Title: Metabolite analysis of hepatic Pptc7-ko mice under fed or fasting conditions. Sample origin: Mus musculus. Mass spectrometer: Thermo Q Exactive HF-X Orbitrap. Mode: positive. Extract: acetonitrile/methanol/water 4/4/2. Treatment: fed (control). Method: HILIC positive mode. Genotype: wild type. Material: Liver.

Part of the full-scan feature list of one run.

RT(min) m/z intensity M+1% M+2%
0.49 239.1177 1.1e7 13 -
0.49 323.0882 9.2e6 - -
0.49 378.0540 8.6e6 - -
0.49 375.7815 8.4e6 26 -
0.49 374.4777 8.4e6 - -
0.49 376.7311 8.3e6 - -
0.49 395.2042 5.3e6 - -
0.49 392.7751 5.1e6 - -
0.49 393.7905 4.3e6 26 -
0.49 291.1933 4.1e6 - -
0.49 172.0790 3.5e6 - -
0.50 338.3415 5.6e7 30 -
0.50 421.3170 2.4e7 28 -
0.50 407.3014 2.3e7 23 -
0.50 283.0569 1.5e7 - -
0.50 485.2898 1.2e7 40 -
0.50 291.9765 1.1e7 - -
0.50 354.3366 7.7e6 - -
0.50 284.2945 7.0e6 - -
0.50 502.3164 6.4e6 - -
0.50 489.3180 6.1e6 25 -
0.50 446.2803 5.8e6 - -
0.50 234.1523 5.6e6 - -
0.50 823.5481 5.5e6 72 -
0.50 447.2864 5.3e6 46 -
0.50 259.1692 4.9e6 - -
0.50 463.3274 4.3e6 35 -
0.51 256.2634 4.7e7 - -
0.51 336.3258 4.1e7 23 -
0.51 352.3209 2.9e7 25 -
0.51 291.2164 1.4e7 - -
0.51 368.3156 1.0e7 - -
0.51 308.2429 6.8e6 - -
0.51 313.1982 6.3e6 - -
0.51 394.3525 3.9e6 - -
0.51 449.3483 3.5e6 - -
0.51 413.3231 3.4e6 - -
0.51 319.2994 3.3e6 - -
0.52 242.1538 1.6e8 17 1
0.52 380.3367 1.1e7 - -
0.52 438.3788 1.0e7 - -
0.52 298.2741 8.2e6 - -
0.52 385.2920 7.8e6 - -
0.52 363.3103 6.5e6 - -
0.52 457.3494 6.2e6 - -
0.52 210.1277 4.9e6 - -
0.52 443.3339 4.8e6 - -
0.52 194.0093 4.3e6 - -
0.53 415.2114 1.8e9 27 4
0.53 432.2379 6.0e8 27 4
0.53 119.0857 1.7e8 11 -
0.53 437.1932 1.5e8 26 5
0.53 531.2741 1.1e8 36 8
0.53 281.1383 8.9e7 15 -
0.53 846.4423 8.4e7 53 17
0.53 453.1671 7.7e7 27 7
0.53 135.0805 7.2e7 9 -
0.53 424.3630 3.9e7 27 -
0.53 397.2008 2.7e7 25 -
0.53 851.3976 2.3e7 55 19
0.53 556.3056 1.9e7 41 -
0.53 429.3184 1.7e7 25 -
0.53 295.1176 1.7e7 18 -
0.53 812.4457 1.2e7 48 12
0.53 107.0859 1.1e7 - -
0.53 452.3945 1.0e7 - -
0.53 91.0547 8.3e6 - -
0.53 133.0647 6.7e6 - -
0.53 407.3367 6.1e6 - -
0.53 370.3319 5.7e6 - -
0.53 270.2427 5.6e6 - -
0.53 263.1276 5.6e6 - -
0.53 413.1956 5.5e6 - -
0.53 132.0809 4.3e6 - -
0.53 118.0654 4.2e6 - -
0.53 867.3725 4.0e6 62 -
0.53 343.2774 3.5e6 - -
0.54 212.0198 6.5e7 10 8
0.54 130.0652 1.5e7 - -
0.54 476.2638 9.9e6 - -
0.54 459.2375 8.1e6 29 -
0.54 548.3007 7.5e6 - -
0.54 239.2117 7.2e6 - -
0.54 544.2700 6.8e6 - -
0.54 258.2064 5.8e6 - -
0.54 352.3071 5.3e6 - -
0.54 460.2688 5.1e6 - -
0.54 350.3054 4.9e6 - -
0.54 446.2530 4.7e6 - -
0.54 473.2638 4.4e6 32 -
0.54 105.0702 4.0e6 - -
0.54 129.0547 3.3e6 - -
0.54 481.2202 3.2e6 - -
0.54 415.7596 3.2e6 - -
0.54 147.0652 3.1e6 - -
0.54 207.1591 1.5e8 10 -
0.54 224.1856 4.6e7 - -
0.54 468.3894 4.0e7 26 -
0.54 229.1410 2.7e7 11 -
0.54 387.1799 1.8e7 29 -
0.54 151.0965 1.6e7 - -
0.54 496.4207 1.4e7 29 -
0.54 473.3446 1.2e7 - -
0.54 482.4046 1.1e7 34 -
0.54 404.2067 1.0e7 - -
0.54 250.1777 6.7e6 - -
0.54 245.1149 6.7e6 - -
0.54 89.0602 6.1e6 - -
0.54 133.0860 5.2e6 - -
0.54 501.3759 3.7e6 - -
0.54 130.0864 3.5e6 - -
0.54 109.1015 3.5e6 - -
0.54 345.2206 3.3e6 - -
0.55 387.1931 1.7e7 - -
0.55 214.1801 1.2e7 13 -
0.55 193.1587 7.8e6 17 -
0.55 254.2477 5.8e6 - -
0.55 256.2270 5.5e6 - -
0.55 175.1481 5.0e6 - -
0.56 228.1958 1.8e8 14 1
0.56 512.4158 4.1e7 30 -
0.56 251.1853 3.2e7 12 -
0.56 255.2066 1.5e7 - -
0.56 268.2118 1.2e7 - -
0.56 526.4313 1.1e7 - -
0.56 273.1671 1.0e7 - -
0.56 211.1692 9.3e6 - -
0.56 138.0913 6.5e6 - -
0.56 238.2165 6.1e6 - -
0.56 334.3102 5.0e6 - -
0.56 386.3262 4.7e6 - -
0.56 517.3710 4.0e6 - -
0.56 95.0860 3.6e6 - -
0.56 624.3898 3.3e6 51 -
0.57 230.2114 2.6e7 15 -
0.57 311.2691 2.0e7 - -
0.57 584.4730 8.2e6 - -
0.57 244.2270 6.7e6 - -
0.57 570.4578 6.5e6 27 -
0.57 212.2009 3.2e6 - -
0.58 216.1959 1.2e8 13 -
0.58 257.2223 2.8e7 - -
0.58 198.1853 1.8e7 15 -
0.58 556.4419 1.4e7 29 -
0.58 506.2750 1.2e7 29 -
0.58 600.4683 1.1e7 34 -
0.58 437.3736 1.1e7 - -
0.58 644.4944 8.6e6 35 -
0.58 181.1587 7.6e6 - -
0.58 285.2536 7.2e6 - -
0.58 212.1645 6.8e6 - -
0.58 489.2482 6.4e6 - -
0.58 688.5208 6.0e6 - -
0.58 240.1958 5.2e6 - -
0.58 163.1481 5.1e6 - -
0.58 199.1693 4.8e6 - -
0.58 287.2149 4.0e6 - -
0.58 732.5467 4.0e6 - -
0.58 628.4992 3.8e6 - -
0.58 614.4834 3.7e6 - -
0.58 288.2532 3.4e6 - -
0.58 250.1109 3.3e6 - -
0.58 339.2894 3.2e6 - -
0.58 658.5099 3.1e6 - -
0.59 226.1802 3.1e7 - -
0.59 244.1908 2.6e7 - -
0.59 114.0917 1.5e7 - -
0.59 627.5348 1.2e7 47 15
0.59 496.2710 1.0e7 29 -
0.59 464.2833 1.0e7 32 -
0.59 531.3095 5.3e6 - -
0.59 575.5035 3.9e6 47 -
0.59 514.2834 3.9e6 29 -
0.59 359.2362 3.3e6 - -
0.59 500.3048 3.2e6 - -
0.60 480.2779 3.1e7 30 -
0.60 533.3258 1.8e7 29 -
0.60 498.2886 1.4e7 32 -
0.60 462.2672 1.0e7 35 -
0.60 272.2583 9.8e6 16 -
0.60 516.2993 8.1e6 - -
0.60 790.5377 7.5e6 53 -
0.60 792.5530 7.1e6 42 20
0.60 538.2812 6.3e6 30 -
0.60 762.5060 3.6e6 46 -
0.60 300.2017 3.3e6 - -
0.60 331.2049 7.1e7 17 4
0.60 764.5226 3.4e7 49 29
0.60 768.5540 1.0e7 44 13
0.60 740.5224 9.5e6 51 -
0.60 239.1489 9.4e6 10 -
0.60 716.5223 4.3e6 43 14
0.60 738.5068 3.4e6 39 -
0.62 353.1868 6.7e6 - -
0.62 305.1570 3.6e6 15 -
0.63 261.1309 1.1e7 11 -
0.63 321.1308 6.4e6 17 -
0.64 437.1935 2.9e7 28 -
0.64 304.2846 7.2e6 22 -
0.65 217.1047 8.3e6 9 -
0.65 232.0614 4.7e6 8 6
0.65 290.2689 3.6e6 17 -
0.66 173.0785 4.1e6 7 -
0.67 104.9927 6.7e6 - -
0.69 460.2693 3.2e6 30 -
0.70 537.2597 1.8e7 33 -
0.70 105.0427 5.1e6 - -
0.75 786.5046 6.0e6 - -
0.75 298.0967 4.6e6 - -
0.81 685.4356 3.6e6 54 11
0.83 245.1860 3.8e6 14 -
0.83 79.0218 3.5e6 - -
0.85 316.2118 1.6e7 17 2
0.85 217.1046 1.2e7 8 -
0.85 195.1227 7.2e6 10 -
0.88 261.1309 1.2e7 12 -
0.89 123.0556 6.9e8 7 -
0.89 239.1489 1.3e7 10 -
0.89 785.5016 7.7e6 - -
0.89 124.0526 5.5e6 7 -
0.89 164.0819 5.5e6 9 -
0.89 256.1754 4.0e6 9 -
0.92 300.2017 4.4e6 12 -
0.92 283.1751 3.3e6 13 -
0.92 136.0618 3.2e6 - -
0.93 365.1571 4.0e6 18 -
0.95 573.3800 1.3e7 39 8
0.95 612.3320 7.2e6 44 11
0.96 91.0548 2.3e7 9 -
0.96 79.0218 6.8e6 3 5
0.96 210.0794 4.1e6 8 4
0.96 132.0809 3.7e6 - -
0.97 198.1278 3.6e8 16 1
0.97 321.1307 2.2e7 17 2
0.97 860.5741 1.3e7 62 22
0.97 619.2724 3.7e6 38 -
0.97 181.1012 3.7e6 17 -
1.04 226.1801 1.2e7 14 -
1.04 244.1907 1.1e7 13 1
1.04 104.9927 3.1e6 - -
1.05 266.1726 4.9e6 16 -
1.08 298.0968 1.4e7 10 -
1.08 153.0659 1.2e7 8 -
1.13 156.1384 4.6e6 11 -
1.15 104.9927 3.6e6 - -
1.18 250.0934 3.2e7 11 1
1.18 203.0890 2.0e7 7 -
1.18 296.0989 3.2e6 - -
1.24 144.9822 7.8e6 5 47
1.39 111.0556 8.5e6 - -
1.42 316.3208 1.2e7 21 2
1.50 288.2895 4.0e7 19 2
1.57 457.1809 5.3e6 20 30
1.69 243.1829 3.7e6 28 -
1.77 148.0968 3.4e6 8 -
1.88 302.3052 1.1e7 19 2
1.94 134.0813 1.0e7 6 -
1.94 480.2778 5.7e6 28 -
1.97 246.1522 4.1e6 13 5
1.97 212.0587 3.4e6 7 -
1.98 798.5080 5.0e6 - -
2.00 476.3007 6.4e6 27 5
2.01 147.0764 4.8e6 7 -
2.02 136.0619 5.3e7 6 -
2.07 318.3001 1.1e7 19 2
2.12 243.1829 3.6e7 29 -
2.13 485.3584 6.1e6 29 6
2.23 330.3364 3.1e6 21 -
2.31 102.0666 3.9e6 5 -
2.33 316.3209 5.0e6 18 -
2.38 302.3053 1.5e7 20 2
2.39 480.2778 4.8e6 30 4
2.45 477.1762 3.7e6 - -
2.45 210.0794 3.1e6 7 5
2.51 268.1040 1.5e8 11 1
2.52 212.1182 1.2e7 14 -
2.52 930.5503 5.1e6 59 21
2.58 274.2739 1.1e8 18 -
2.68 318.3001 1.3e7 19 2
2.80 246.2428 2.8e7 15 1
2.87 330.3365 3.7e6 20 3
2.89 124.0871 3.3e6 7 -
2.95 316.3209 7.3e6 18 -
3.03 302.3052 2.5e7 20 2
3.09 288.2895 2.2e7 18 2
3.14 212.1182 1.5e7 15 1
3.15 137.0459 7.7e7 6 -
3.18 274.2740 2.5e8 17 1
3.18 159.0277 1.3e7 - -
3.36 318.3001 2.4e7 20 2
3.44 246.2428 8.5e7 15 1
3.53 776.5123 5.1e6 54 14
3.56 114.0665 5.0e7 5 -
3.58 290.2688 6.3e6 18 2
3.82 218.2114 4.3e7 13 1
3.84 130.1591 7.5e6 - -
3.90 874.5643 1.0e7 56 18
3.94 212.1183 2.7e8 14 1
4.20 230.2478 3.7e6 16 -
4.26 174.1852 4.8e6 11 -
4.26 685.4355 3.7e6 - -
4.27 331.2048 1.1e7 - -
4.44 300.2896 3.5e6 20 -
4.64 130.1592 1.7e8 9 -
4.64 792.6051 7.1e6 56 -
4.89 254.1055 7.7e6 - -
5.05 329.2797 7.5e6 - -
5.35 230.2478 2.2e7 15 1
5.69 202.2165 5.9e6 13 -
5.79 218.2114 1.5e7 13 -
5.79 112.0509 3.1e6 - -
6.01 289.2484 1.2e7 - -
6.09 663.4537 2.2e7 46 -
6.34 346.3313 5.9e6 - -
6.51 790.5373 8.3e6 50 -
6.51 792.5528 6.1e6 - -
6.55 202.1802 1.4e8 12 1
6.56 793.5568 3.1e6 38 -
6.58 318.3001 5.4e7 20 2
6.61 768.5535 1.4e7 48 -
6.61 766.5350 1.0e7 36 -
6.65 764.5223 4.3e7 48 -
6.65 786.5043 6.2e6 51 -
6.70 362.3262 4.3e6 23 3
6.70 762.5056 3.8e6 - -
6.72 740.5223 1.6e7 44 -
6.72 738.5067 3.5e6 45 -
6.82 742.5370 6.3e6 45 -
6.83 290.2688 1.5e7 17 2
6.84 744.5534 6.4e6 43 14
6.88 716.5223 9.7e6 44 17
6.88 138.1277 5.1e6 - -
6.89 432.2743 3.9e6 27 6
6.96 285.2171 1.6e7 15 2
6.96 302.1960 1.2e7 16 2
6.98 104.9927 5.3e6 - -
7.00 137.0458 1.7e7 - -
7.00 291.0698 4.5e6 10 -
7.01 262.2376 4.9e6 19 -
7.02 854.5678 4.3e6 55 -
7.03 204.0875 1.4e7 10 9
7.03 856.5817 5.5e6 52 29
7.04 834.5997 6.3e7 50 -
7.04 832.5840 3.3e7 52 -
7.04 828.5509 2.0e7 47 -
7.04 830.5667 1.1e7 - -
7.05 627.5343 8.2e6 43 12
7.06 806.5689 2.5e8 52 28
7.06 810.5998 7.4e7 50 -
7.06 805.5555 1.0e7 - -
7.07 796.5831 3.7e6 - -
7.10 836.6092 1.2e7 33 -
7.10 831.5715 5.6e6 - -
7.10 820.5840 3.7e6 54 -
7.14 782.5689 2.2e8 49 -
7.14 780.5521 5.3e7 51 -
7.14 812.6121 2.2e7 42 19
7.14 804.5519 2.1e7 - -
7.15 784.5828 9.8e7 44 -
7.15 778.5363 4.4e6 54 -
7.16 786.5998 1.2e8 46 16
7.16 756.5536 3.7e7 46 -
7.17 772.5842 6.1e6 50 -
7.19 758.5692 4.2e8 48 -
7.19 746.5687 3.6e6 41 17
7.19 116.1072 3.3e6 - -
7.20 732.5536 3.0e7 45 -
7.20 734.5684 1.6e7 40 10
7.20 796.5247 6.3e6 46 26
7.20 730.5381 5.8e6 52 -
7.20 269.0878 4.8e6 - -
7.20 744.5541 4.6e6 45 -
7.20 754.5372 3.8e6 38 -
7.22 291.0697 4.4e6 11 -
7.23 664.4569 3.6e6 - -
7.24 190.1259 3.9e7 11 5
7.25 102.0918 4.0e6 4 -
7.26 247.1665 5.0e6 12 -
7.27 245.1859 1.7e7 - -
7.27 150.1125 9.3e6 6 -
7.27 118.1229 8.9e6 6 -
7.27 750.5221 3.9e6 - -
7.28 88.0762 2.6e7 4 -
7.32 86.0970 4.4e6 6 -
7.32 426.3576 4.3e6 27 -
7.32 129.1023 3.5e6 7 -
7.35 854.5673 7.0e6 51 -
7.36 834.5996 7.4e7 51 17
7.36 832.5839 4.8e7 52 -
7.36 856.5815 1.2e7 49 21
7.37 830.5664 1.7e7 52 -
7.38 810.5998 7.8e7 49 22
7.38 828.5508 3.3e7 54 -
7.38 844.5253 5.0e6 52 29
7.38 820.5836 4.0e6 51 24
7.39 806.5691 3.7e8 51 24
7.39 804.5519 3.1e7 51 -
7.39 796.5836 3.9e6 54 -
7.40 782.5690 2.1e8 50 -
7.40 802.5355 3.2e6 56 -
